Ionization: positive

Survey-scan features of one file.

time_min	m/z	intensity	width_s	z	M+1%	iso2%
17.33	586.500	1.5e2	6	-	-	-
17.33	524.502	1.5e2	5	-	-	-
17.34	694.511	3.2e2	6	1	54	-
17.34	750.540	2.9e2	6	1	62	26
17.34	622.624	1.3e2	23	-	-	-
17.34	560.512	1.3e2	6	-	-	-
17.34	764.549	6.2e2	6	1	43	-
17.34	763.532	5.8e2	6	-	-	-
17.34	663.468	3.7e2	6	1	42	22
17.34	708.527	3.2e2	6	1	46	-
17.34	512.421	1.3e2	15	-	-	-
17.35	656.569	1.3e2	3	-	-	-
17.35	731.507	1.2e2	3	-	-	-
17.35	747.552	1.2e2	6	-	-	-
17.36	556.466	1.3e2	5	-	-	-
17.37	441.361	1.3e2	8	-	-	-
17.38	468.396	1.4e2	7	-	-	-
17.38	588.538	1.2e2	4	-	-	-
17.40	572.460	1.9e2	19	-	-	-
17.41	594.598	1.6e2	27	-	-	-
17.41	632.601	1.6e2	8	-	-	-
17.41	618.594	1.4e2	25	-	-	-
17.41	519.458	1.3e2	14	-	-	-
17.41	545.472	1.2e2	5	-	-	-
17.41	650.655	1.1e2	8	1	51	-
17.42	498.409	1.7e2	12	-	-	-
17.42	590.562	1.6e2	17	-	-	-
17.42	508.482	1.2e2	7	-	-	-
17.42	487.389	1.2e2	10	-	-	-
17.42	335.283	1.2e2	73	-	-	-
17.42	688.560	1.2e2	5	-	-	-
17.42	646.633	1.1e2	11	-	-	-
17.43	592.575	1.6e2	11	-	-	-
17.43	552.545	1.6e2	17	-	-	-
17.43	538.532	1.5e2	10	-	-	-
17.43	527.438	1.2e2	18	-	-	-
17.44	604.581	1.5e2	7	-	-	-
17.44	496.454	1.4e2	5	-	-	-
17.44	586.499	1.4e2	3	-	-	-
17.44	556.459	1.3e2	10	-	-	-
17.45	758.236	2.1e2	15	-	-	-
17.45	605.562	1.2e2	5	-	-	-
17.46	816.649	1.8e2	5	-	-	-
17.46	606.595	1.7e2	51	-	-	-
17.46	628.551	1.3e2	4	-	-	-
17.46	760.233	1.3e2	15	-	-	-
17.46	703.565	1.2e2	13	1	47	-
17.46	438.388	1.2e2	22	-	-	-
17.47	772.626	2.4e2	5	1	51	-
17.47	578.560	1.6e2	13	-	-	-
17.47	534.491	1.3e2	5	-	-	-
17.47	537.511	1.2e2	13	-	-	-
17.47	777.579	1.2e2	6	1	54	-
17.48	550.537	1.6e2	9	-	-	-
17.48	524.508	1.4e2	6	-	-	-
17.48	636.648	1.2e2	4	1	48	-
17.49	536.520	1.4e2	7	-	-	-
17.50	612.546	1.3e2	7	-	-	-
17.50	728.603	2.8e2	6	1	48	-
17.50	532.477	1.2e2	7	-	-	-
17.51	684.215	7.1e2	8	1	66	54
17.51	698.231	2.4e2	9	-	-	-
17.51	604.574	1.4e2	3	-	-	-
17.51	560.516	1.3e2	21	-	-	-
17.51	622.631	1.2e2	7	-	-	-
17.52	600.515	1.5e2	4	-	-	-
17.52	656.575	1.3e2	5	-	-	-
17.52	546.499	1.2e2	6	-	-	-
17.52	689.543	1.2e2	6	-	-	-
17.53	684.583	2.9e2	7	1	57	-
17.53	699.234	1.8e2	9	-	-	-
17.53	687.211	1.7e2	5	1	55	28
17.53	698.604	1.4e2	6	1	70	-
17.53	576.539	1.4e2	3	-	-	-
17.54	592.582	1.8e2	23	-	-	-
17.54	562.531	1.5e2	17	-	-	-
17.54	700.230	1.4e2	9	3	66	-
17.54	610.537	1.2e2	4	-	-	-
17.55	640.552	2.7e2	6	1	62	-
17.55	570.479	1.8e2	14	-	-	-
17.55	594.597	1.4e2	9	-	-	-
17.55	616.489	1.2e2	14	-	-	-
17.56	596.523	2.6e2	5	1	54	-
17.56	572.471	1.8e2	5	-	-	-
17.56	601.496	1.6e2	9	-	-	-
17.56	658.539	1.5e2	5	-	-	-
17.56	615.516	1.4e2	14	-	-	-
17.56	702.554	1.2e2	15	-	-	-
17.56	642.567	1.1e2	10	-	-	-
17.56	632.608	1.4e2	13	-	-	-
17.56	597.516	1.4e2	10	-	-	-
17.56	534.499	1.3e2	12	-	-	-
17.57	538.527	1.7e2	19	-	-	-
17.57	529.433	1.6e2	18	-	-	-
17.57	536.512	1.4e2	10	-	-	-
17.58	484.389	2.3e2	6	-	-	-
17.58	566.545	2.1e2	3	-	-	-
17.58	557.462	1.7e2	5	-	-	-
17.58	522.495	1.5e2	14	-	-	-
17.59	508.476	1.6e2	23	-	-	-
17.60	102.130	1.9e2	93	-	-	-
17.60	513.423	1.6e2	7	-	-	-
17.60	576.550	1.3e2	4	-	-	-
17.61	146.983	3.4e2	17	-	-	-
17.61	636.634	1.2e2	10	-	-	-
17.61	445.326	2.1e2	23	-	-	-
17.61	469.392	1.4e2	4	-	-	-
17.61	487.387	1.4e2	15	-	-	-
17.62	273.171	1.3e2	66	-	-	-
17.62	489.347	1.2e2	7	-	-	-
17.62	443.340	1.2e2	14	1	31	-
17.63	401.293	2.4e2	42	1	29	-
17.63	357.266	2.1e2	44	-	-	-
17.63	578.555	1.7e2	3	-	-	-
17.64	552.532	1.9e2	3	-	-	-
17.64	630.571	1.2e2	5	-	-	-
17.65	566.552	1.6e2	3	-	-	-
17.65	217.108	1.2e2	44	-	-	-
17.66	776.245	1.9e2	4	1	62	49
17.66	790.259	1.7e2	4	1	66	-
17.66	590.561	1.6e2	10	-	-	-
17.66	543.456	1.3e2	7	-	-	-
17.66	588.541	1.2e2	10	-	-	-
17.66	507.458	1.2e2	8	-	-	-
17.67	608.612	1.4e2	4	-	-	-
17.67	628.543	1.4e2	13	-	-	-
17.68	592.575	1.5e2	8	-	-	-
17.68	468.416	1.4e2	7	-	-	-
17.68	602.559	1.2e2	17	-	-	-
17.68	509.476	1.2e2	9	-	-	-
17.69	366.327	1.7e2	13	-	-	-
17.69	578.564	1.5e2	5	-	-	-
17.69	463.403	1.3e2	21	-	-	-
17.69	510.492	1.2e2	7	-	-	-
17.69	459.358	1.1e2	7	-	-	-
17.69	588.545	1.1e2	16	-	-	-
17.70	572.471	1.9e2	5	-	-	-
17.70	601.512	1.2e2	8	-	-	-
17.71	608.606	1.7e2	3	-	-	-
17.71	552.544	1.5e2	5	-	-	-
17.71	536.518	1.5e2	8	-	-	-
17.71	576.542	1.4e2	7	-	-	-
17.71	622.630	1.3e2	8	-	-	-
17.71	473.374	1.3e2	15	-	-	-
17.71	646.629	1.2e2	13	-	-	-
17.72	524.514	1.5e2	15	-	-	-
17.72	585.500	1.3e2	18	-	-	-
17.72	523.494	1.3e2	20	-	-	-
17.72	503.429	1.3e2	6	-	-	-
17.72	532.477	1.2e2	8	-	-	-
17.72	506.461	1.1e2	10	-	-	-
17.72	600.517	1.7e2	7	-	-	-
17.72	556.459	1.4e2	7	-	-	-
17.72	594.602	1.3e2	5	-	-	-
17.72	576.550	1.3e2	7	-	-	-
17.72	534.495	1.3e2	5	-	-	-
17.72	549.513	1.1e2	7	-	-	-
17.73	548.513	1.5e2	20	-	-	-
17.73	535.487	1.4e2	5	-	-	-
17.73	543.462	1.4e2	5	-	-	-
17.73	615.517	1.3e2	7	-	-	-
17.73	455.392	1.2e2	4	-	-	-
17.73	686.605	1.2e2	4	-	-	-
17.74	614.510	2.1e2	5	1	60	-
17.74	562.531	1.6e2	4	-	-	-
17.74	522.494	1.5e2	8	-	-	-
17.74	520.478	1.3e2	12	-	-	-
17.74	648.643	1.2e2	12	1	51	-
17.74	493.449	1.2e2	11	-	-	-
17.74	419.335	1.2e2	4	-	-	-
17.75	570.472	1.6e2	3	-	-	-
17.75	564.552	1.6e2	7	-	-	-
17.75	505.443	1.3e2	10	-	-	-
17.75	508.481	1.2e2	7	-	-	-
17.75	512.419	1.2e2	13	-	-	-
17.76	454.386	2.2e2	40	-	-	-
17.76	531.441	1.7e2	10	-	-	-
17.76	550.533	1.6e2	10	-	-	-
17.76	566.563	1.4e2	9	-	-	-
17.76	571.485	1.4e2	8	-	-	-
17.77	580.576	1.6e2	12	-	-	-
17.77	573.484	1.6e2	19	-	-	-
17.77	578.568	1.5e2	3	-	-	-
17.77	521.478	1.5e2	24	-	-	-
17.77	536.511	1.5e2	4	-	-	-
17.77	584.499	1.3e2	6	-	-	-
17.77	519.465	1.3e2	7	-	-	-
17.77	475.401	1.3e2	12	-	-	-
17.77	574.526	1.2e2	4	-	-	-
17.77	513.423	1.2e2	5	1	54	-
17.77	505.450	1.2e2	6	-	-	-
17.77	537.511	1.1e2	6	-	-	-
17.77	410.356	2.0e2	47	-	-	-
17.77	557.472	1.3e2	9	-	-	-
17.77	545.482	1.3e2	4	-	-	-
17.77	543.454	1.2e2	4	-	-	-
17.77	491.432	1.2e2	16	-	-	-
17.77	479.434	1.2e2	21	-	-	-
17.78	590.569	1.3e2	3	-	-	-
17.78	559.486	1.1e2	7	-	-	-
